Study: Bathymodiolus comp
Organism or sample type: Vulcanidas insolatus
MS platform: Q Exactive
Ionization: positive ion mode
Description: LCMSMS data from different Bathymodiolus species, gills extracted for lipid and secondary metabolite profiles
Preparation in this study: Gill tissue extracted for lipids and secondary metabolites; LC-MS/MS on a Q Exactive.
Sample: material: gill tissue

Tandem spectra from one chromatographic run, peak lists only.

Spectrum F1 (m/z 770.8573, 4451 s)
#Ion m/z|Relative intensity
226.9515|1.000
482.7542|0.824
496.7699|0.599
90.9770|0.347
158.9640|0.330
468.7376|0.286
216.9229|0.217
184.0727|0.158
572.8214|0.131
80.9484|0.125
498.7494|0.123
454.7224|0.096
516.7599|0.093
481.7561|0.090
483.7540|0.084
558.8066|0.068
497.7660|0.064
510.7832|0.061
495.7741|0.061
578.7904|0.036
512.7675|0.034
564.7811|0.030
480.7619|0.027
467.7437|0.027
484.7373|0.027
167.9799|0.026
430.7391|0.026
464.7449|0.025

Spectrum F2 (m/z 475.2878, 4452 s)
#Ion m/z|Relative intensity
475.2812|1.000
429.2824|0.086
339.1574|0.062
90.9771|0.042
107.0494|0.029
322.9511|0.026
80.9485|0.017
323.9248|0.016
313.2000|0.015
382.8372|0.015
294.9940|0.008
142.9383|0.007
220.8855|0.007
261.8872|0.007
304.9433|0.007
149.0603|0.007
375.1996|0.007
158.9646|0.006
430.2874|0.006
57.0706|0.006
229.9545|0.005
294.9573|0.005

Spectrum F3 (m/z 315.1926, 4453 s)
#Ion m/z|Relative intensity
254.2117|1.000
254.2480|0.477
269.2668|0.342
163.0058|0.099
66.9709|0.071
102.9485|0.071
255.2141|0.070
144.9956|0.063
268.2631|0.062
90.9770|0.050
255.1564|0.050
116.9642|0.047
84.0813|0.046
270.2705|0.044
62.9824|0.043
240.2328|0.040
215.0894|0.037
270.2428|0.037
70.0658|0.036
255.2507|0.035
132.9590|0.021
218.1907|0.021

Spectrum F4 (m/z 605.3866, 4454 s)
#Ion m/z|Relative intensity
605.3870|1.000
216.9226|0.105
90.9771|0.064
80.9484|0.057
158.9640|0.036
226.9510|0.033
206.8932|0.023
128.9538|0.007

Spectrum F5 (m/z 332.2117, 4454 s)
#Ion m/z|Relative intensity
332.2122|1.000
270.2698|0.328
269.2669|0.093
268.2635|0.038
98.9845|0.030
271.2729|0.027
322.9027|0.018

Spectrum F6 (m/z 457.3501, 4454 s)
#Ion m/z|Relative intensity
457.3502|1.000
129.0523|0.131
90.9771|0.071
294.9572|0.054
275.9379|0.043
308.9731|0.027
59.0499|0.026
247.9079|0.024
80.9486|0.023
203.8809|0.014
220.8846|0.014
250.8937|0.013
308.9377|0.012
107.9672|0.011
254.9258|0.009
242.9050|0.009
264.9109|0.009
312.9694|0.009
280.9405|0.008
322.9519|0.008
219.8764|0.008
295.9281|0.008
265.9197|0.008
295.9583|0.007
158.9643|0.007
254.8870|0.007
294.9883|0.007
57.0706|0.007

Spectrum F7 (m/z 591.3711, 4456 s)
#Ion m/z|Relative intensity
591.3719|1.000
90.9771|0.175
158.9647|0.074
226.9519|0.072
80.9482|0.058
216.9218|0.052
545.3622|0.048
82.9450|0.017
237.1916|0.013
439.9158|0.013
218.9177|0.012
387.0102|0.011
89.0600|0.011
507.5431|0.009
176.8745|0.008
229.1786|0.008
86.0121|0.008

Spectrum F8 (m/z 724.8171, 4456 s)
#Ion m/z|Relative intensity
482.7537|1.000
468.7380|0.946
90.9771|0.576
454.7213|0.518
226.9514|0.431
576.7084|0.351
158.9643|0.326
562.6933|0.299
80.9485|0.272
504.7787|0.255
484.7361|0.221
590.7219|0.205
519.7655|0.187
526.7056|0.183
544.7924|0.182
549.8118|0.170
556.7162|0.150
216.9228|0.147
592.7031|0.138
440.7047|0.131
198.9569|0.089
542.6992|0.088
541.7739|0.085
481.7601|0.081
490.7628|0.072
502.7419|0.072
518.7881|0.072
218.9207|0.071

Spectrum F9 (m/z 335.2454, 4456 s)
#Ion m/z|Relative intensity
274.1930|1.000
238.2165|0.684
303.1408|0.357
62.9824|0.193
80.9483|0.193
90.9772|0.171
219.8757|0.130
324.9002|0.102
320.9052|0.096
116.9639|0.082
308.8088|0.081
132.9587|0.076
102.9486|0.073
275.1969|0.072
82.9455|0.069
144.9589|0.069
103.9564|0.066
85.9459|0.064
220.8834|0.061
119.9512|0.059
163.0057|0.055
324.8561|0.055
149.9979|0.054
239.2199|0.053
131.9876|0.049
72.9377|0.048
201.8647|0.048
144.9951|0.048

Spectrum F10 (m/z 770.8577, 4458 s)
#Ion m/z|Relative intensity
226.9514|1.000
482.7541|0.910
496.7702|0.658
90.9771|0.357
468.7379|0.341
158.9642|0.274
216.9229|0.179
184.0731|0.178
572.8223|0.132
498.7491|0.124
454.7215|0.108
80.9484|0.094
481.7570|0.094
516.7582|0.093
497.7694|0.084
483.7528|0.075
578.7937|0.069
495.7736|0.068
510.7842|0.067
558.8047|0.056
307.1353|0.036
480.7589|0.035
542.7787|0.031
362.9272|0.029
218.9209|0.028
494.7765|0.028
484.7415|0.027
167.9798|0.026

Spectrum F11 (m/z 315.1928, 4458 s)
#Ion m/z|Relative intensity
254.2120|1.000
254.2482|0.459
269.2667|0.341
163.0059|0.083
102.9486|0.075
255.2141|0.072
144.9948|0.060
270.2466|0.054
270.2704|0.052
255.1571|0.052
116.9641|0.050
240.2325|0.048
90.9771|0.047
62.9825|0.046
84.0814|0.041
268.2640|0.037
131.9878|0.036
220.8841|0.034
255.2518|0.032
218.1908|0.030
132.9590|0.028
119.9515|0.027

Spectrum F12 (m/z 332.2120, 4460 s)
#Ion m/z|Relative intensity
332.2122|1.000
270.2697|0.291
269.2667|0.082
268.2632|0.035
98.9845|0.033
271.2728|0.031
322.9017|0.017
80.9484|0.012
272.2216|0.010
132.9588|0.009
103.9564|0.009
240.2693|0.008
131.9874|0.008
85.9458|0.008
144.9584|0.008
102.9485|0.007
90.9769|0.007
321.9066|0.007

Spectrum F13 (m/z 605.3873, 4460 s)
#Ion m/z|Relative intensity
605.3873|1.000
216.9227|0.106
90.9770|0.078
80.9482|0.065
226.9514|0.040
66.9060|0.040
206.8934|0.031
158.9641|0.022
128.9536|0.009
264.8518|0.008
82.9454|0.008
261.8490|0.006
92.8683|0.005

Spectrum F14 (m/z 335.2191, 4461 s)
#Ion m/z|Relative intensity
274.1931|1.000
238.2164|0.664
303.1411|0.331
335.2199|0.234
80.9485|0.190
62.9825|0.166
90.9771|0.165
219.8759|0.147
324.8994|0.086
132.9589|0.082
82.9453|0.073
275.1960|0.069
308.8077|0.067
208.8840|0.062
163.0057|0.062
116.9641|0.061
102.9484|0.059
309.8139|0.057
144.9588|0.056
320.9044|0.056
239.2203|0.056
236.8781|0.054
103.9563|0.054
254.8881|0.053
119.9510|0.048
85.9459|0.048
201.8646|0.046
225.8864|0.044

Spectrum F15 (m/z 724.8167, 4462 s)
#Ion m/z|Relative intensity
468.7381|1.000
482.7533|0.905
90.9773|0.716
454.7222|0.664
226.9513|0.428
576.7117|0.417
158.9642|0.381
562.6943|0.300
590.7257|0.279
80.9484|0.272
504.7798|0.253
556.7173|0.231
216.9236|0.214
548.6754|0.214
549.8101|0.184
519.7646|0.181
544.7908|0.177
518.7941|0.171
578.6865|0.165
484.7364|0.162
502.7453|0.156
440.7072|0.156
218.9205|0.154
526.7043|0.148
555.7856|0.144
526.7803|0.127
483.7550|0.088
592.6998|0.088

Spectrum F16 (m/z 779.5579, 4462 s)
#Ion m/z|Relative intensity
749.5466|1.000
719.5389|0.354
90.9770|0.299
226.9514|0.291
750.5479|0.206
80.9481|0.168
146.9818|0.147
158.9639|0.140
271.0939|0.136
733.5150|0.124
216.9229|0.123
705.5222|0.116
257.0786|0.089
748.5359|0.086
120.9663|0.083
164.0087|0.074
720.5344|0.044
718.5264|0.042
595.4695|0.038
597.4905|0.034
83.0860|0.033
86.0969|0.033
241.0836|0.033
184.0743|0.030
218.9201|0.029
596.4702|0.028
81.0705|0.027
95.0861|0.026

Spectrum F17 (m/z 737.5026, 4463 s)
#Ion m/z|Relative intensity
737.5033|1.000
90.9769|0.160
158.9641|0.115
226.9512|0.101
216.9225|0.089
80.9485|0.055
120.9665|0.017
164.0087|0.017
339.1565|0.015
146.9816|0.014
575.7214|0.013
305.3584|0.013
218.9207|0.012
86.0967|0.011
494.7395|0.011
496.7322|0.011
451.8648|0.011
272.0143|0.010

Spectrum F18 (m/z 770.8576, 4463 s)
#Ion m/z|Relative intensity
226.9515|1.000
482.7535|0.846
496.7703|0.710
90.9771|0.344
158.9638|0.317
468.7370|0.305
216.9224|0.202
184.0737|0.160
80.9484|0.133
516.7610|0.127
572.8226|0.126
498.7480|0.114
481.7533|0.109
454.7224|0.104
480.7570|0.104
497.7700|0.096
483.7551|0.096
558.8034|0.072
307.1355|0.064
578.7986|0.063
510.7880|0.050
218.9205|0.036
464.7476|0.035
82.9456|0.034
443.1270|0.031
467.7426|0.031
530.7720|0.031
528.7650|0.031

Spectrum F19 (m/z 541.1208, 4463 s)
#Ion m/z|Relative intensity
541.1214|1.000
90.9770|0.189
80.9486|0.125
59.0498|0.094
158.9649|0.081
82.9454|0.045
461.2571|0.041
218.9206|0.039
64.9780|0.031
398.0135|0.029
226.9521|0.028
472.2396|0.027
216.9245|0.026
336.7624|0.026
355.1334|0.025
57.0707|0.022
150.8390|0.022
166.9724|0.022

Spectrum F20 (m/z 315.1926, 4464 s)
#Ion m/z|Relative intensity
254.2118|1.000
254.2480|0.524
269.2667|0.336
163.0056|0.088
102.9485|0.070
270.2425|0.065
144.9954|0.064
116.9640|0.064
62.9825|0.059
90.9772|0.056
270.2709|0.056
268.2641|0.053
255.2150|0.052
220.8837|0.048
84.0812|0.043
240.2326|0.043
255.1570|0.041
255.2509|0.040
70.0656|0.037
80.9484|0.033
132.9588|0.032
84.9381|0.031
215.0889|0.029
145.9671|0.028

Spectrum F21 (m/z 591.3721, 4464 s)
#Ion m/z|Relative intensity
591.3713|1.000
90.9771|0.101
80.9485|0.058
545.3602|0.052
226.9504|0.043
216.9214|0.035
158.9633|0.033
387.0079|0.018
294.9573|0.011
339.1544|0.011
423.8850|0.010
405.8701|0.009
82.9452|0.009
454.1263|0.009
271.2923|0.008
62.9823|0.008
168.9396|0.008
57.0704|0.007
422.7382|0.007

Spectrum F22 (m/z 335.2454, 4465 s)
#Ion m/z|Relative intensity
274.1932|1.000
238.2167|0.673
303.1414|0.398
80.9484|0.228
90.9770|0.213
219.8753|0.160
62.9825|0.138
324.8631|0.092
208.8829|0.091
324.9003|0.091
308.8095|0.085
131.9877|0.082
85.9461|0.078
102.9487|0.077
116.9642|0.074
144.9591|0.071
119.9515|0.069
103.9566|0.068
320.9059|0.064
82.9457|0.062
236.8783|0.061
201.8655|0.060
239.2203|0.053
275.1970|0.050
220.8838|0.047
132.9588|0.033
203.8814|0.033
163.0057|0.032

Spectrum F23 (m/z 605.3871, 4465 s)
#Ion m/z|Relative intensity
605.3874|1.000
216.9230|0.101
90.9769|0.068
80.9484|0.067
158.9642|0.039
226.9513|0.035
206.8937|0.025
128.9532|0.007
82.9455|0.007
573.3791|0.006
71.0860|0.006
164.9220|0.005

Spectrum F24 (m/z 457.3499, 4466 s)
#Ion m/z|Relative intensity
457.3504|1.000
129.0523|0.166
90.9771|0.075
275.9384|0.044
294.9569|0.039
59.0499|0.037
80.9484|0.036
220.8841|0.027
308.9357|0.026
308.9717|0.023
203.8808|0.020
250.8945|0.014
309.9423|0.013
107.9669|0.012
350.9863|0.012
264.9087|0.011
277.9186|0.010
158.9648|0.009
247.9080|0.009
280.9407|0.009
336.8012|0.009
265.9179|0.008
312.9655|0.008
309.8184|0.008
353.8300|0.008
425.1669|0.008
276.9464|0.007
387.8352|0.007

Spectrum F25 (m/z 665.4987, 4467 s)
#Ion m/z|Relative intensity
148.0134|1.000
558.4855|0.797
540.4754|0.572
130.0029|0.238
90.9772|0.129
559.4874|0.120
226.9519|0.101
541.4781|0.095
158.9639|0.094
198.9561|0.068
216.9226|0.057
548.6769|0.048
80.9485|0.041
500.4813|0.034
101.9718|0.031
82.9454|0.026
549.6770|0.015
562.6915|0.013
62.9825|0.011
218.9203|0.010

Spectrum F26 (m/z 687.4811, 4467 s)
#Ion m/z|Relative intensity
687.4819|1.000
169.9954|0.233
90.9771|0.222
226.9515|0.145
158.9642|0.099
218.9194|0.092
216.9225|0.081
80.9485|0.078
82.9457|0.054
151.9851|0.027
491.2812|0.014
92.0121|0.012

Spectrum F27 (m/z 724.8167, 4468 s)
#Ion m/z|Relative intensity
482.7543|1.000
468.7385|0.974
90.9771|0.609
454.7223|0.572
226.9517|0.416
158.9638|0.342
504.7806|0.317
576.7084|0.299
562.6925|0.270
590.7217|0.232
484.7336|0.229
216.9224|0.218
556.7150|0.213
549.8098|0.193
519.7651|0.188
80.9483|0.176
502.7453|0.174
578.6832|0.164
518.7957|0.164
526.7053|0.160
592.7005|0.151
544.7941|0.151
481.7578|0.149
548.6757|0.145
505.7483|0.125
560.6835|0.086
440.7076|0.082
542.7018|0.082

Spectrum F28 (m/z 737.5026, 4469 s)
#Ion m/z|Relative intensity
737.5024|1.000
90.9771|0.171
226.9518|0.102
158.9639|0.090
80.9482|0.068
216.9239|0.061
120.9662|0.021
146.9813|0.018
164.0091|0.017
62.9825|0.016
494.7410|0.013
517.7507|0.013
575.4986|0.013
560.6940|0.012
236.7808|0.012
218.9197|0.012
401.0363|0.011
561.7012|0.010

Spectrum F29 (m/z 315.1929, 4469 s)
#Ion m/z|Relative intensity
254.2118|1.000
254.2480|0.534
269.2668|0.350
163.0055|0.111
102.9484|0.076
144.9950|0.072
255.2142|0.067
270.2427|0.060
116.9640|0.055
268.2626|0.055
90.9773|0.053
62.9825|0.050
255.1580|0.049
270.2706|0.046
215.0892|0.046
84.0814|0.038
255.2512|0.037
197.9202|0.035
218.1904|0.034
240.2318|0.032
119.9512|0.032
80.9483|0.030
132.9588|0.028
163.9776|0.027

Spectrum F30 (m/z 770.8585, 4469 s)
#Ion m/z|Relative intensity
482.7538|1.000
226.9515|0.997
496.7699|0.703
90.9770|0.378
158.9642|0.337
468.7398|0.331
216.9228|0.197
572.8196|0.172
184.0734|0.142
481.7605|0.124
516.7596|0.123
307.1357|0.100
80.9483|0.099
497.7653|0.093
558.8060|0.091
498.7504|0.086
483.7534|0.078
454.7231|0.068
510.7846|0.062
564.7773|0.062
530.7761|0.059
470.7220|0.051
494.7795|0.046
218.9194|0.036
480.7545|0.035
484.7444|0.033
578.7938|0.033
440.7094|0.031

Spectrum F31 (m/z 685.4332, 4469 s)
#Ion m/z|Relative intensity
685.4349|1.000
216.9225|0.308
226.9514|0.282
90.9770|0.272
218.9196|0.231
158.9643|0.169
80.9484|0.133
82.9455|0.066
360.0375|0.017
206.8958|0.016
636.9918|0.015
486.7955|0.014
512.2294|0.014
619.4590|0.013
352.9002|0.012
208.8921|0.011
226.9718|0.011
55.8946|0.011
104.9439|0.010

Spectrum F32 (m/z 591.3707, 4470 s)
#Ion m/z|Relative intensity
591.3713|1.000
90.9772|0.110
545.3677|0.063
80.9482|0.056
226.9510|0.043
216.9213|0.034
158.9633|0.033
387.0098|0.017
279.9220|0.011
455.0000|0.010
449.2270|0.009
491.2942|0.008
62.9824|0.008
53.9909|0.007

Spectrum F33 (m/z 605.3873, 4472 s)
#Ion m/z|Relative intensity
605.3869|1.000
216.9227|0.117
80.9484|0.072
90.9770|0.057
66.9866|0.044
158.9638|0.042
226.9510|0.041
206.8932|0.024
405.8708|0.008
128.9531|0.007
82.9451|0.006
219.9378|0.005
213.9453|0.005

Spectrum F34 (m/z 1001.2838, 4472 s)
#Ion m/z|Relative intensity
1001.2847|1.000
90.9771|0.375
226.9514|0.351
158.9638|0.279
216.9229|0.141
80.9484|0.118
687.4825|0.056
146.9818|0.050
218.9198|0.036
786.5189|0.036
738.4521|0.034
991.6523|0.034
989.7303|0.034
796.5092|0.033
994.9720|0.031
531.2486|0.028
86.0969|0.027
478.8407|0.027
129.1417|0.023
201.9278|0.023
167.9798|0.023
90.1268|0.022
182.2044|0.021

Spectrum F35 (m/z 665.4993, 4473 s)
#Ion m/z|Relative intensity
148.0133|1.000
558.4855|0.779
540.4754|0.626
130.0029|0.235
559.4894|0.129
90.9771|0.121
541.4785|0.091
198.9569|0.075
226.9511|0.071
158.9643|0.070
216.9228|0.055
80.9484|0.045
548.6756|0.034
500.4840|0.026
62.9824|0.024
516.6525|0.016
101.9718|0.015
218.9195|0.014
562.6875|0.013
237.1972|0.012
534.6637|0.010
549.6782|0.010
262.2527|0.010

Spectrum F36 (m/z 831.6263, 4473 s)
#Ion m/z|Relative intensity
226.9511|1.000
90.9771|0.742
146.9821|0.475
158.9641|0.406
198.9744|0.401
216.9226|0.367
218.9190|0.287
831.6205|0.273
80.9484|0.229
649.5114|0.211
763.4444|0.196
86.0969|0.190
301.1394|0.145
648.5054|0.076
164.0084|0.065
722.0391|0.059
764.4409|0.054
435.1868|0.054
634.7532|0.050
62.9825|0.049
120.9658|0.045
299.0585|0.042
82.9453|0.042

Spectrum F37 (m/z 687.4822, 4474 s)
#Ion m/z|Relative intensity
687.4813|1.000
169.9954|0.208
90.9772|0.207
226.9519|0.114
158.9645|0.113
216.9223|0.085
80.9484|0.082
218.9209|0.066
82.9456|0.053
151.9851|0.046
59.0499|0.019
62.9824|0.013
536.6579|0.013
89.0599|0.013
207.7792|0.013
605.2769|0.012
100.0781|0.012
70.0810|0.010

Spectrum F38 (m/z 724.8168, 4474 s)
#Ion m/z|Relative intensity
482.7538|1.000
468.7379|0.995
454.7230|0.578
90.9771|0.562
158.9639|0.367
562.6913|0.355
226.9515|0.352
576.7077|0.309
504.7789|0.287
556.7174|0.251
519.7673|0.241
484.7334|0.217
80.9483|0.211
216.9227|0.209
578.6833|0.202
590.7180|0.196
544.7911|0.189
518.7850|0.179
548.6734|0.172
502.7435|0.171
549.8124|0.165
542.7015|0.155
218.9191|0.144
440.7051|0.143
456.6999|0.115
526.7750|0.111
592.7017|0.094
560.6796|0.084

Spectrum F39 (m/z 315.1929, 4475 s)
#Ion m/z|Relative intensity
254.2116|1.000
254.2480|0.512
269.2666|0.285
102.9485|0.087
163.0058|0.087
255.2137|0.071
270.2430|0.061
144.9952|0.055
116.9640|0.053
62.9824|0.053
90.9772|0.049
255.1573|0.049
197.9198|0.040
220.8836|0.037
218.1909|0.036
270.2699|0.036
84.0812|0.034
268.2639|0.034
80.9484|0.031
255.2518|0.031
114.9483|0.031
240.2321|0.030
84.9380|0.030
70.0657|0.030
215.0886|0.029

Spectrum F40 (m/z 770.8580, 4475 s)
#Ion m/z|Relative intensity
226.9516|1.000
482.7535|0.945
496.7701|0.635
468.7388|0.354
158.9640|0.327
90.9771|0.315
216.9225|0.194
572.8215|0.140
184.0734|0.140
498.7494|0.129
80.9483|0.123
481.7583|0.122
483.7538|0.105
495.7749|0.101
307.1358|0.096
516.7571|0.092
454.7221|0.074
480.7594|0.068
497.7725|0.062
558.8080|0.038
564.7831|0.038
494.7762|0.035
510.7822|0.034
464.7415|0.034
578.7957|0.034
527.7901|0.031
467.7423|0.030
466.7451|0.029

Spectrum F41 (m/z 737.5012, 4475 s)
#Ion m/z|Relative intensity
737.5027|1.000
90.9772|0.184
226.9511|0.122
80.9484|0.076
158.9640|0.072
216.9234|0.050
164.0089|0.024
82.9456|0.016
575.7149|0.014
409.2173|0.013
712.4872|0.013
574.7115|0.012
59.0499|0.011
191.2187|0.011
453.9305|0.011
218.9217|0.011
198.9742|0.011
362.1242|0.011
167.9840|0.010
111.1506|0.010

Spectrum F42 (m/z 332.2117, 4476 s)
#Ion m/z|Relative intensity
332.2122|1.000
270.2697|0.316
269.2666|0.089
268.2635|0.036
271.2724|0.035
98.9845|0.032
322.9020|0.021

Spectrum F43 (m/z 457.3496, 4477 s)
#Ion m/z|Relative intensity
457.3502|1.000
129.0524|0.141
90.9771|0.074
294.9566|0.054
275.9398|0.033
308.9736|0.026
59.0499|0.025
312.9695|0.022
80.9485|0.013
158.9638|0.013
220.8839|0.013
107.9672|0.012
250.8953|0.012
277.9165|0.011
247.9071|0.011
336.7994|0.011
82.9454|0.009
264.9109|0.009
268.9035|0.009
280.9433|0.009
293.9502|0.009
265.9182|0.008
69.0706|0.008
295.9263|0.008
208.8838|0.007
309.8148|0.007
308.9409|0.007
350.9863|0.007

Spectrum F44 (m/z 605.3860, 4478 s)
#Ion m/z|Relative intensity
605.3874|1.000
216.9224|0.102
90.9770|0.088
80.9484|0.070
226.9513|0.038
158.9640|0.035
206.8937|0.023
218.9210|0.006
159.8069|0.005
451.4843|0.005

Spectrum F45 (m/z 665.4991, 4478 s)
#Ion m/z|Relative intensity
148.0133|1.000
558.4855|0.712
540.4753|0.579
130.0028|0.203
90.9771|0.129
559.4883|0.107
226.9516|0.101
541.4761|0.094
158.9638|0.076
198.9559|0.068
66.9419|0.061
216.9229|0.059
80.9484|0.041
548.6747|0.039
500.4811|0.035
101.9719|0.028
62.9822|0.016
549.6762|0.013
516.6509|0.011

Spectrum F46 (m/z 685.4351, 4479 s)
#Ion m/z|Relative intensity
685.4359|1.000
90.9771|0.354
226.9513|0.323
216.9224|0.286
218.9196|0.241
158.9642|0.191
80.9484|0.152
82.9455|0.062
62.9822|0.019
120.9668|0.018
355.1527|0.016
198.9570|0.014
302.2950|0.014
366.8320|0.013
206.8952|0.013

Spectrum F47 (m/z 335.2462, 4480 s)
#Ion m/z|Relative intensity
274.1933|1.000
238.2165|0.582
303.1410|0.309
80.9484|0.181
90.9771|0.177
62.9825|0.176
219.8751|0.113
320.9044|0.104
132.9589|0.081
103.9563|0.072
308.8082|0.070
82.9455|0.068
275.1969|0.063
324.9002|0.062
116.9642|0.060
131.9876|0.059
208.8838|0.056
144.9588|0.056
309.8148|0.052
119.9512|0.051
239.2203|0.051
102.9484|0.049
236.8783|0.049
290.8596|0.047
225.8860|0.047
130.9694|0.046
203.8815|0.043
163.0062|0.043

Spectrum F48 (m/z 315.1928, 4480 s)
#Ion m/z|Relative intensity
254.2121|1.000
254.2483|0.484
269.2668|0.328
163.0059|0.117
270.2432|0.079
102.9488|0.075
144.9954|0.065
90.9772|0.062
240.2320|0.057
62.9825|0.052
255.2153|0.051
116.9643|0.049
268.2650|0.047
84.0813|0.046
255.2521|0.040
270.2710|0.040
255.1570|0.038
308.8100|0.037
197.9203|0.036
132.9592|0.034
215.0898|0.032
218.1898|0.030

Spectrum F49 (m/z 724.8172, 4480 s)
#Ion m/z|Relative intensity
468.7388|1.000
482.7542|0.828
454.7235|0.546
90.9771|0.500
226.9514|0.362
576.7051|0.317
158.9642|0.312
562.6899|0.287
549.8087|0.285
504.7782|0.248
216.9228|0.213
590.7231|0.202
556.7173|0.194
502.7456|0.194
484.7350|0.182
560.6809|0.180
440.7085|0.174
80.9485|0.171
544.7903|0.170
505.7483|0.169
578.6887|0.149
542.7033|0.145
490.7599|0.143
548.6741|0.142
518.7946|0.133
519.7678|0.131
467.7442|0.131
526.7814|0.075

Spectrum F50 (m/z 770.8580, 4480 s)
#Ion m/z|Relative intensity
226.9515|1.000
482.7545|0.964
496.7704|0.651
468.7379|0.420
90.9770|0.327
158.9640|0.323
216.9229|0.168
572.8185|0.143
80.9484|0.115
184.0735|0.108
481.7578|0.108
516.7581|0.106
558.8054|0.103
498.7536|0.097
483.7555|0.096
454.7219|0.090
307.1353|0.075
495.7733|0.074
497.7705|0.072
510.7860|0.059
530.7758|0.053
578.7959|0.052
469.7366|0.031
480.7579|0.030
540.7979|0.029
494.7719|0.028
512.7596|0.028
484.7378|0.028

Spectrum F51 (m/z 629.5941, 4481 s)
#Ion m/z|Relative intensity
268.2632|1.000
240.2318|0.886
90.9771|0.747
158.9639|0.459
226.9519|0.377
329.3164|0.339
80.9483|0.327
216.9227|0.316
301.2845|0.308
301.1402|0.294
82.9455|0.140
62.9824|0.062
59.0498|0.058
218.9196|0.054
89.0601|0.045
561.4620|0.038
300.8923|0.037
64.0673|0.034
328.2464|0.034
269.2679|0.034
198.9573|0.034
417.8749|0.033
